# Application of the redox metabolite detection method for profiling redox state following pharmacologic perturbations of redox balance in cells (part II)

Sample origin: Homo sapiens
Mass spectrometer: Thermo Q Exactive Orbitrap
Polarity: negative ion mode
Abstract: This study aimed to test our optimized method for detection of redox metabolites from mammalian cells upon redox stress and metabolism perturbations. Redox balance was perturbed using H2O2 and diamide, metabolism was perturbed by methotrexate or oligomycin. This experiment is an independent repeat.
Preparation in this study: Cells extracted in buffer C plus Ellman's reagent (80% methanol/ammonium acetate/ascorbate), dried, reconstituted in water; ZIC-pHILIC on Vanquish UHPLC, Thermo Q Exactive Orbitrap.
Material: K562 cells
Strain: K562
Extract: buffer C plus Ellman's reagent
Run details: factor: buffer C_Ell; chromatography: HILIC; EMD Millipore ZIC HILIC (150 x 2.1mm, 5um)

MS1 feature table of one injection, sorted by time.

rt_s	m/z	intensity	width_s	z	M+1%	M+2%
126	209.046	1.2e5	9	-	-	-
126	305.097	1.0e5	9	-	-	-
126	395.066	1.0e5	6	-	-	-
126	259.948	1.0e5	9	-	-	-
126	241.145	9.8e4	6	-	-	-
126	340.204	9.2e4	14	-	-	-
126	235.134	7.6e4	13	-	-	-
126	301.202	7.4e4	4	-	-	-
126	588.327	7.3e4	9	-	-	-
126	226.181	6.7e4	4	-	-	-
126	291.124	6.1e4	11	-	-	-
126	449.188	5.9e4	6	-	-	-
126	327.181	5.7e4	4	-	-	-
127	514.285	1.5e5	11	1	34	-
128	255.984	9.2e5	7	1	10	41
128	81.046	8.1e5	103	-	-	-
128	181.087	7.9e5	9	-	-	-
128	209.130	4.0e5	9	-	-	-
128	184.020	3.9e5	9	-	-	-
128	199.985	3.2e5	6	-	-	-
128	243.974	3.1e5	6	-	-	-
128	393.981	3.0e5	10	-	-	-
128	169.098	2.7e5	93	-	-	-
128	117.929	2.3e5	84	-	-	-
128	852.518	2.1e5	11	-	-	-
128	185.118	1.8e5	11	-	-	-
128	819.495	1.5e5	11	-	-	-
128	141.092	1.4e5	13	-	-	-
128	700.533	1.4e5	35	-	-	-
128	143.071	1.3e5	67	-	-	-
128	289.932	1.1e5	5	-	-	-
128	260.050	9.0e4	11	-	-	-
128	832.611	8.9e4	19	-	-	-
128	225.008	7.5e4	6	-	-	-
128	517.989	7.2e4	9	-	-	-
128	238.109	7.0e4	13	-	-	-
128	545.385	6.8e4	9	-	-	-
128	726.549	6.7e4	9	-	-	-
128	391.140	6.0e4	9	-	-	-
130	152.989	9.1e5	19	-	-	-
130	195.030	8.1e5	6	-	-	-
130	155.000	3.0e5	9	-	-	-
130	122.991	2.4e5	11	-	-	-
130	239.140	1.8e5	17	-	-	-
130	155.992	1.7e5	22	-	-	-
130	744.557	1.6e5	28	-	-	-
130	159.103	1.6e5	11	-	-	-
130	105.046	1.6e5	88	-	-	-
130	110.991	1.5e5	9	-	-	-
130	238.067	1.1e5	9	-	-	-
130	228.161	1.0e5	5	-	-	-
130	182.010	1.0e5	9	-	-	-
130	114.934	9.9e4	22	-	-	-
130	201.113	8.5e4	9	-	-	-
130	850.614	8.3e4	15	-	-	-
130	243.172	8.2e4	6	-	-	-
130	832.575	8.2e4	11	-	-	-
130	102.056	7.9e4	52	-	-	-
130	253.145	7.6e4	11	-	-	-
130	390.171	7.4e4	6	-	-	-
130	258.984	6.0e4	6	-	-	-
130	346.051	5.8e4	4	-	-	-
130	523.991	5.7e4	6	-	-	-
131	268.065	4.7e5	6	-	-	-
131	295.898	3.1e5	6	-	-	-
132	171.103	6.8e5	19	-	-	-
132	291.921	3.5e5	5	-	-	-
132	289.923	3.1e5	5	-	-	-
132	185.987	3.1e5	13	-	-	-
132	254.698	3.0e5	13	3	53	-
132	170.028	2.6e5	11	-	-	-
132	243.114	2.3e5	9	1	15	-
132	263.150	1.6e5	5	-	-	-
132	145.087	1.4e5	9	-	-	-
132	349.087	1.3e5	10	-	-	-
132	111.045	1.3e5	9	-	-	-
132	297.895	1.1e5	4	-	-	-
132	293.918	7.9e4	5	-	-	-
132	870.591	7.6e4	15	-	-	-
132	231.124	7.6e4	6	-	-	-
132	269.140	7.0e4	6	-	-	-
132	514.673	6.7e4	6	-	-	-
132	513.994	6.7e4	9	-	-	-
132	790.488	6.6e4	9	-	-	-
132	245.933	6.3e4	4	-	-	-
133	273.171	1.8e5	6	-	-	-
133	248.093	8.9e4	6	-	-	-
133	561.971	7.8e4	9	-	-	-
134	350.119	1.0e6	4	1	19	-
134	245.130	6.6e5	5	1	20	-
134	378.242	5.2e5	10	1	17	-
134	275.964	4.8e5	10	-	-	-
134	372.157	3.1e5	6	1	15	-
134	464.302	2.9e5	5	1	25	-
134	157.087	2.9e5	11	-	-	-
134	174.056	2.7e5	19	-	-	-
134	272.140	2.0e5	3	-	-	-
134	429.629	1.9e5	5	2	54	-
134	154.088	1.9e5	13	-	-	-
134	557.082	1.8e5	4	-	-	-
134	236.039	1.8e5	4	-	-	-
134	499.954	1.7e5	16	-	-	-
134	183.103	1.5e5	15	-	-	-
134	263.577	1.4e5	3	-	-	-
134	408.124	1.4e5	5	-	-	-
134	746.516	1.3e5	13	-	-	-
134	459.327	1.3e5	12	-	-	-
134	224.020	1.3e5	5	-	-	-
134	127.077	1.3e5	15	-	-	-
134	344.036	1.1e5	7	-	-	-
134	199.098	1.1e5	15	-	-	-
134	240.584	1.1e5	5	-	-	-
134	318.986	1.0e5	8	-	-	-
134	780.545	9.5e4	24	-	-	-
134	225.967	9.5e4	6	-	-	-
134	301.158	8.8e4	7	-	-	-
134	292.192	8.5e4	15	-	-	-
134	185.082	8.2e4	19	-	-	-
134	269.068	8.1e4	6	-	-	-
134	134.047	8.0e4	11	-	-	-
134	241.145	7.9e4	9	-	-	-
134	375.890	7.9e4	9	3	55	-
134	313.120	7.7e4	9	-	-	-
134	319.916	7.5e4	5	-	-	-
134	247.931	6.7e4	6	-	-	-
134	294.135	6.3e4	6	-	-	-
134	407.131	5.8e4	6	-	-	-
134	349.203	5.7e4	11	-	-	-
134	227.093	5.6e4	11	-	-	-
135	548.147	1.2e5	6	1	44	-
135	545.974	7.0e4	6	-	-	-
136	236.093	8.5e5	7	1	20	-
136	147.020	4.6e5	9	-	-	-
136	452.096	4.5e5	10	1	28	-
136	381.124	1.9e5	6	1	10	-
136	96.970	1.5e5	84	-	-	-
136	990.506	9.9e4	11	-	-	-
136	171.066	9.5e4	15	-	-	-
136	260.114	9.3e4	4	-	-	-
136	319.119	9.2e4	6	-	-	-
136	184.098	9.0e4	22	-	-	-
136	487.650	8.4e4	4	-	-	-
136	309.102	8.4e4	6	-	-	-
136	531.086	7.2e4	6	-	-	-
136	270.044	7.2e4	3	-	-	-
136	261.124	7.0e4	5	-	-	-
136	371.067	6.3e4	17	-	-	-
139	129.061	3.9e5	13	-	-	-
139	239.056	2.5e5	12	1	15	-
139	236.002	2.3e5	11	1	15	-
139	138.056	8.9e4	9	-	-	-
139	261.134	8.9e4	9	-	-	-
139	249.150	7.8e4	6	-	-	-
141	141.983	8.3e5	13	-	-	-
141	129.052	2.9e5	9	-	-	-
141	143.980	2.7e5	13	-	-	-
141	197.013	2.5e5	13	-	-	-
141	126.996	2.0e5	11	-	-	-
141	192.013	1.8e5	13	-	-	-
141	112.052	1.5e5	73	-	-	-
141	239.968	8.2e4	8	-	-	-
141	199.010	7.9e4	9	-	-	-
141	426.098	6.8e4	15	-	-	-
141	779.569	6.6e4	24	-	-	-
141	128.993	6.3e4	9	-	-	-
141	153.992	6.1e4	13	-	-	-
143	135.057	2.4e5	17	-	-	-
143	129.063	1.1e5	11	-	-	-
143	299.901	7.5e4	10	-	-	-
144	423.966	8.3e4	11	-	-	-
144	248.973	7.1e4	14	-	-	-
145	138.015	2.1e5	11	-	-	-
145	203.112	1.8e5	22	-	-	-
145	209.990	1.6e5	11	-	-	-
145	110.991	9.8e4	11	-	-	-
145	128.072	9.1e4	19	-	-	-
145	111.009	9.0e4	28	-	-	-
145	292.192	6.8e4	15	-	-	-
145	96.977	6.7e4	15	-	-	-
147	203.002	1.2e5	11	-	-	-
147	213.186	8.5e4	56	-	-	-
147	225.077	8.0e4	14	-	-	-
147	149.992	6.9e4	19	-	-	-
147	155.000	6.5e4	26	-	-	-
147	168.030	6.2e4	15	-	-	-
147	385.035	5.8e4	15	-	-	-
149	91.022	9.1e5	6	-	-	-
149	172.992	7.7e5	11	-	-	-
149	178.983	2.1e5	11	-	-	-
149	125.024	9.1e4	11	-	-	-
149	127.077	7.3e4	9	-	-	-
149	137.025	6.8e4	13	-	-	-
149	161.046	6.2e4	22	-	-	-
149	255.032	5.8e4	11	-	-	-
152	151.040	6.3e5	13	-	-	-
152	195.066	4.2e5	11	-	-	-
152	131.071	1.9e5	9	-	-	-
152	136.017	1.7e5	13	-	-	-
152	139.023	8.7e4	17	-	-	-
152	133.945	8.7e4	52	-	-	-
